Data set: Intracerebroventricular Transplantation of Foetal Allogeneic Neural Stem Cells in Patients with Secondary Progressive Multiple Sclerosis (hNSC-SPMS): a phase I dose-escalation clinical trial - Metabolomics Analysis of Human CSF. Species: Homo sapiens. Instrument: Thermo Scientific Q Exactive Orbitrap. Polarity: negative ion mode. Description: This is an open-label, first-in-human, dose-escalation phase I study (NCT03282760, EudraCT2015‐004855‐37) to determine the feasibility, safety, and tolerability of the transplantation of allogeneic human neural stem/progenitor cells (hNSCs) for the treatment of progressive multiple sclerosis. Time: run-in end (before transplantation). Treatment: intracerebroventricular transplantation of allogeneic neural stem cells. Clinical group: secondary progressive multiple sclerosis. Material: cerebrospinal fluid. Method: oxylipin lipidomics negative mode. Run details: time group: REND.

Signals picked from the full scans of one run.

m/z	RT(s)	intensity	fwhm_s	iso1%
659.0274	307	1.6e5	4	55
647.1095	307	1.2e5	3	46
701.4275	307	1.0e5	2	41
623.1262	307	8.0e4	4	32
725.3231	307	7.7e4	3	49
691.3983	307	4.7e4	2	-
701.1650	307	3.9e4	3	54
525.0426	307	3.6e4	2	-
638.1259	307	3.3e4	4	-
739.3386	307	2.8e4	2	-
639.1273	307	2.8e4	4	-
234.9213	307	2.6e4	3	-
317.0545	307	2.5e4	2	-
662.0563	307	2.4e4	2	-
640.1268	307	2.3e4	3	-
605.0875	307	2.3e4	2	-
469.0512	307	2.1e4	2	-
698.2869	307	3.8e4	3	-
611.1336	307	2.7e4	3	-
373.0631	308	1.3e5	3	21
759.0433	308	2.1e4	2	-
583.2566	308	1.5e5	3	38
369.1411	308	1.2e5	3	20
333.1382	308	1.1e5	2	-
415.1468	308	6.1e4	2	-
257.2123	308	3.5e4	3	-
605.2385	308	2.8e4	3	-
128.0341	308	2.8e4	24	-
581.2407	308	2.1e4	2	-
127.0377	308	2.1e4	19	-
613.0756	310	7.2e4	4	47
351.2213	310	1.2e5	3	18
553.0367	310	3.3e4	4	47
116.9196	310	2.6e4	8	-
363.2215	310	3.1e4	2	-
357.0141	311	3.1e5	3	27
431.1234	311	5.8e4	7	32
573.0908	311	4.6e4	2	-
597.0813	311	2.3e5	3	47
271.2281	311	8.9e4	3	18
643.0867	311	7.9e4	3	59
353.2160	311	6.1e4	4	24
633.0578	311	3.7e4	3	49
477.3700	311	3.2e4	2	-
713.3234	311	2.6e4	2	-
559.0389	312	5.7e4	3	50
433.0114	312	4.7e4	3	30
569.0676	312	4.5e4	3	44
416.9794	312	2.2e4	3	-
355.2856	312	2.2e4	2	-
733.1374	313	1.7e5	3	60
531.3177	313	6.2e4	3	33
233.0281	313	2.2e4	3	-
723.1085	313	4.2e4	2	63
687.1328	313	2.3e4	2	-
387.0611	314	2.9e5	3	29
321.2105	315	2.5e5	3	18
395.2472	315	6.7e4	3	22
573.0907	315	8.1e4	2	-
575.0883	315	4.5e4	2	-
475.3642	315	3.6e4	2	-
515.0515	315	3.6e4	2	-
341.0738	315	2.3e4	2	-
301.0233	316	1.9e5	6	-
519.1038	316	1.4e5	2	-
375.0245	316	8.9e4	1	-
101.9324	317	1.1e5	1	-
192.9804	317	9.1e4	1	-
239.4505	317	2.9e5	3	-
301.0412	317	2.3e5	3	-
239.6699	317	2.3e5	3	-
639.1823	317	1.6e5	3	-
159.9746	317	1.5e5	4	-
117.9274	317	1.2e5	3	-
301.0053	317	9.0e4	4	-
165.2611	317	2.7e5	2	-
164.8175	317	2.3e5	3	-
164.8203	317	1.8e5	3	-
140.0705	317	1.7e5	3	-
167.0191	317	1.7e5	4	-
582.6027	317	1.5e5	2	-
297.5819	317	1.5e5	4	-
133.0678	317	1.4e5	3	-
312.1720	317	1.4e5	4	-
598.1298	317	1.0e5	4	-
579.6890	317	9.0e4	3	-
391.0194	318	2.5e5	3	-
223.6761	318	2.1e5	3	-
150.9877	318	2.1e5	3	-
224.6714	318	1.6e5	3	-
507.0303	318	1.4e5	4	-
159.9778	318	1.0e5	4	-
221.0484	318	1.2e5	3	-
656.1600	318	1.1e5	4	-
643.1398	318	1.5e5	2	-
657.1583	318	1.0e5	6	-
640.1837	318	7.7e4	2	-
531.0462	319	1.1e5	2	-
391.0736	319	1.0e5	5	-
554.1100	319	1.2e5	2	-
109.0394	319	1.2e5	5	-
248.9599	319	9.2e4	5	-
171.0266	319	7.7e4	4	-
731.0668	319	6.3e4	3	-
131.0701	319	6.2e4	2	-
121.0282	319	6.2e4	3	-
154.0863	319	5.7e4	5	-
143.0451	319	5.4e4	18	-
377.0035	319	1.5e5	3	-
659.0267	319	1.2e5	3	-
493.0694	319	1.0e5	3	-
143.0702	319	9.6e4	2	-
451.0228	319	9.5e4	2	-
265.1475	319	9.5e4	3	-
577.0678	319	9.1e4	2	-
467.0531	319	8.9e4	1	-
717.4438	319	8.3e4	2	-
314.6610	319	8.0e4	3	-
284.0850	319	7.6e4	2	-
419.0509	319	6.4e4	2	-
101.9324	319	5.3e4	2	-
505.0517	319	5.0e4	2	-
131.0344	319	3.3e4	2	-
125.0344	319	3.0e4	5	-
433.0112	320	1.4e5	2	-
575.0706	320	1.1e5	2	-
495.0488	320	9.3e4	2	-
434.0114	320	7.1e4	2	-
126.0548	320	5.6e4	6	-
595.1009	320	1.0e5	2	-
607.4696	320	9.4e4	2	-
511.2338	320	7.5e4	18	-
597.1011	320	3.3e4	2	-
128.0340	320	3.0e4	3	-
191.0190	320	8.1e4	5	-
299.2590	320	4.3e4	2	-
433.1030	320	3.6e4	6	-
300.0254	321	3.3e5	3	-
301.0232	321	2.2e5	3	-
436.0826	321	8.8e4	5	-
153.1022	321	2.8e4	2	-
282.9945	321	1.0e5	4	-
229.1439	321	2.6e4	6	-
302.0226	321	2.5e4	2	-
127.0372	321	2.5e4	3	-
731.1776	321	2.5e4	11	-
154.0499	321	2.3e4	4	-
557.0590	322	3.6e4	3	-
317.1062	322	7.1e4	5	-
600.1147	322	4.0e4	2	-
216.1236	322	2.7e4	15	-
112.0391	322	2.7e4	10	-
167.0817	322	2.5e4	16	-
238.9582	322	2.4e4	3	-
599.3210	322	2.2e4	3	-
491.3591	322	2.1e4	6	-
137.0709	322	4.4e4	17	-
117.0180	322	2.1e4	16	-
525.0787	323	3.1e4	3	-
171.0191	323	2.2e4	6	-
531.0465	323	1.2e5	3	42
553.1095	323	1.0e5	3	41
535.0982	323	6.0e4	2	31
437.0251	323	4.5e4	2	34
644.1423	323	3.3e4	2	-
616.1043	323	3.2e4	2	-
259.1188	323	2.3e4	3	-
509.0643	323	2.7e5	2	37
589.0868	323	1.5e5	3	42
433.0665	323	6.5e4	3	42
467.0524	323	5.4e4	2	-
453.1627	323	4.2e4	3	36
491.0900	323	3.8e4	3	-
318.9801	323	3.7e4	2	-
661.0259	323	2.9e4	4	48
361.0270	323	2.1e4	2	-
667.0483	324	3.2e5	2	51
418.9588	324	1.7e5	2	34
391.0195	324	1.5e5	2	30
689.0927	324	1.1e5	2	60
759.0436	324	8.7e4	2	68
527.0206	324	5.2e4	2	35
735.0353	324	5.2e4	2	50
662.0559	324	4.7e4	2	53
703.0242	324	3.0e4	2	54
576.9970	324	2.9e4	2	-
690.0314	324	2.2e4	2	-
703.1082	324	2.1e4	3	-
713.0534	324	1.1e5	2	55
655.0689	324	2.4e4	6	65
689.0300	324	2.2e4	3	-
659.0822	325	2.7e4	7	-
643.0855	325	2.3e4	3	-
498.0933	325	5.8e4	12	-
439.2832	325	4.6e4	3	28
489.2779	325	3.7e4	5	29
471.3803	325	3.4e4	3	-
569.0672	325	3.1e4	4	-
271.2280	326	1.3e5	3	18
649.0890	326	1.2e5	3	51
773.0956	326	3.3e4	3	64
112.9843	326	2.6e5	6	-
595.1017	326	2.6e5	3	49
433.0112	326	1.7e5	3	33
493.0697	326	1.1e5	5	37
451.0228	326	9.8e4	4	38
505.0511	326	5.3e4	4	45
527.0563	326	4.6e4	3	-
591.0500	326	4.5e4	3	42
537.1141	326	3.9e4	5	40
659.4019	327	3.4e4	3	47
369.3010	327	2.7e4	3	-
457.3175	327	3.9e4	2	25
573.0902	327	3.7e4	4	49
295.1894	327	6.3e4	2	-
541.1424	327	2.1e4	7	-
227.2013	328	1.2e5	3	17
301.0300	328	2.1e4	3	-
224.0322	328	1.3e5	9	-
717.1056	328	1.2e5	3	64
649.0355	328	9.4e4	2	50
641.1074	328	5.1e4	3	51
490.9960	329	2.1e5	3	42
739.0879	329	1.7e5	2	67
734.0959	329	1.1e5	3	57
761.1323	329	8.2e4	2	50
307.0472	329	5.7e4	3	-
159.0085	329	5.2e4	3	-
233.0280	329	5.0e4	3	-
755.1331	329	3.8e4	3	76
653.0864	329	3.0e4	5	47
785.0931	329	2.9e4	2	52
669.2792	329	2.5e4	2	-
105.0445	329	2.1e4	16	-
775.1850	329	2.1e4	3	-
721.1291	329	2.2e5	3	61
180.9722	329	4.3e4	17	-
749.1488	329	2.1e4	2	-
508.0313	330	2.5e4	3	-
568.3622	330	1.2e5	2	33
691.4279	330	7.2e4	3	32
597.0804	330	4.3e4	3	45
433.3325	330	3.5e4	3	-
102.9554	330	2.6e4	12	-
731.0672	330	9.1e4	5	66
395.2204	330	6.9e4	2	23
374.0631	330	6.5e4	6	-
685.4180	330	3.2e4	3	43
358.0138	330	2.8e4	4	-
557.4791	330	2.5e4	2	-
749.0774	330	2.2e4	3	59
464.2373	330	2.1e4	14	-
112.9843	331	2.9e5	4	-
659.0271	331	1.2e5	3	57
351.2518	331	4.2e4	4	-
643.0859	331	3.4e4	3	-
473.1598	331	2.1e4	2	-
299.2592	331	1.1e5	3	16
585.5103	331	6.4e4	3	40
284.2675	331	3.8e4	3	-
644.0870	331	2.9e4	2	47
475.1600	331	2.8e4	2	-
115.9194	332	1.9e5	4	-
352.2858	332	2.5e4	2	-
443.3015	332	2.1e4	4	-
373.0633	332	2.7e5	6	-
431.0327	332	2.1e5	3	37
649.0540	332	9.9e4	1	53
297.2437	332	9.2e4	4	17
499.0900	332	8.3e4	12	-
103.0387	332	8.0e4	15	-
150.0662	332	6.7e4	18	-
655.0687	332	5.6e4	2	61
659.0823	332	5.0e4	2	-
717.4439	332	4.9e4	3	27
123.0551	332	4.7e4	16	-
583.0281	332	3.1e4	1	-
116.9196	332	2.8e4	4	-
138.0549	332	2.4e4	16	-
523.0265	332	2.3e4	2	-
359.0111	332	2.2e4	7	-
283.9944	332	2.1e4	3	-
497.0929	333	1.5e5	12	-
282.9950	333	9.7e4	3	-
302.0223	333	4.2e4	3	-
343.0528	333	2.7e4	5	-
223.3759	333	4.4e4	3	-
159.8929	333	3.2e4	12	-
174.0011	333	2.2e4	14	-
387.0975	333	7.5e4	4	33
673.9213	333	2.3e4	2	-
739.0875	334	1.8e5	2	54
557.0597	334	1.7e5	3	45
785.0928	334	1.0e5	2	70
649.0357	334	8.7e4	2	44
775.1474	334	4.9e4	3	58
641.1077	334	4.4e4	3	-
627.0557	334	3.7e4	2	-
747.1184	334	2.7e4	2	-
628.0563	334	2.5e4	2	-
490.9965	334	2.6e5	3	47
240.0636	334	9.4e4	4	-
611.1150	334	6.9e4	4	55
457.3173	334	6.0e4	5	-
755.1332	334	5.6e4	3	39
724.1273	334	4.9e4	3	-
759.1147	334	4.2e4	3	-
163.0606	334	3.8e4	3	-
740.1219	334	3.2e4	2	62
761.1326	334	2.9e5	3	65
734.0961	334	1.4e5	2	64
775.1841	334	3.6e4	3	62
760.1159	334	3.6e4	2	-
525.0789	334	3.5e4	2	-
112.9843	335	2.5e5	3	-
657.0473	335	8.4e4	3	67
667.5334	335	6.8e4	2	-
162.8925	335	4.3e4	17	-
242.1759	335	3.9e4	2	-
397.2362	335	2.6e4	2	-
747.0962	335	2.2e4	2	-
469.1615	335	2.1e4	2	-
537.1140	335	2.8e5	3	50
375.0244	335	2.1e5	4	-
509.0101	335	1.1e5	2	49
269.2124	335	1.0e5	7	-
407.2651	335	9.0e4	2	22
573.0908	335	8.3e4	2	49
523.0617	335	7.3e4	2	44
421.0300	335	6.8e4	2	-
627.1465	335	6.4e4	2	41
302.9850	335	6.2e4	2	30
585.5104	335	5.5e4	2	-
227.2014	335	5.2e4	2	-
474.1919	335	5.1e4	2	-
515.0517	335	4.1e4	2	-
418.9586	335	3.6e4	2	-
227.1650	335	3.5e4	2	-
377.0215	335	3.4e4	2	-
472.1608	335	3.0e4	2	-
241.1807	335	3.0e4	16	-
429.1951	336	7.0e4	2	31
470.1981	336	6.9e4	2	-
463.2342	336	6.3e4	15	-
583.1190	336	6.0e4	2	56
519.1034	336	5.4e4	2	-
725.0872	336	5.3e4	2	-
505.1499	336	5.1e4	2	-
383.1025	336	4.7e4	1	-
199.1333	336	4.2e4	3	-
257.1758	336	4.0e4	2	-
729.0869	336	3.2e4	2	-
160.8917	336	3.2e4	17	-
600.1093	336	2.6e4	1	-
503.1499	336	2.5e4	2	-
474.1611	336	2.4e4	1	-
139.0059	336	1.1e5	6	-
303.2332	336	1.3e5	2	-
340.2033	337	7.3e4	2	-
460.8386	337	2.0e5	2	-
120.8254	337	1.8e5	3	-
115.4046	337	1.7e5	2	-
461.3846	337	1.3e5	2	-
560.1490	337	1.3e5	3	-
653.0883	337	1.1e5	4	-
103.0386	337	9.8e4	3	-
323.2207	337	9.5e4	3	-
431.1234	337	3.0e5	2	-
393.0704	337	2.6e5	2	-
549.1308	337	2.5e5	4	-
447.0820	337	2.4e5	2	45
639.1275	337	1.7e5	2	-
375.0590	337	1.5e5	2	-
640.1282	337	1.4e5	2	-
461.8411	337	1.1e5	2	-
377.0032	337	1.1e5	3	-
643.0858	337	1.1e5	2	-
301.0058	337	8.6e4	2	-
120.9595	337	8.2e4	3	-
376.0245	337	8.0e4	3	-
120.9417	337	7.9e4	3	-
447.0843	338	2.5e5	3	44
339.0020	338	2.4e5	3	-
550.1309	338	1.5e5	3	-
461.3990	338	1.4e5	3	-
489.2785	338	1.2e5	3	-
281.0158	338	2.6e5	2	-
506.9210	338	2.4e5	2	-
537.1333	338	2.2e5	3	-
633.0572	338	2.2e5	3	61
208.9755	338	2.1e5	2	-
318.0368	338	2.1e5	2	-
510.3183	338	2.0e5	3	-
529.1035	338	2.0e5	4	-
338.9882	338	1.1e5	3	-
579.1806	338	1.0e5	4	-
151.0502	338	9.5e4	2	-
567.1609	339	1.1e5	3	-
477.0732	339	1.0e5	2	-
449.0444	339	2.1e5	2	-
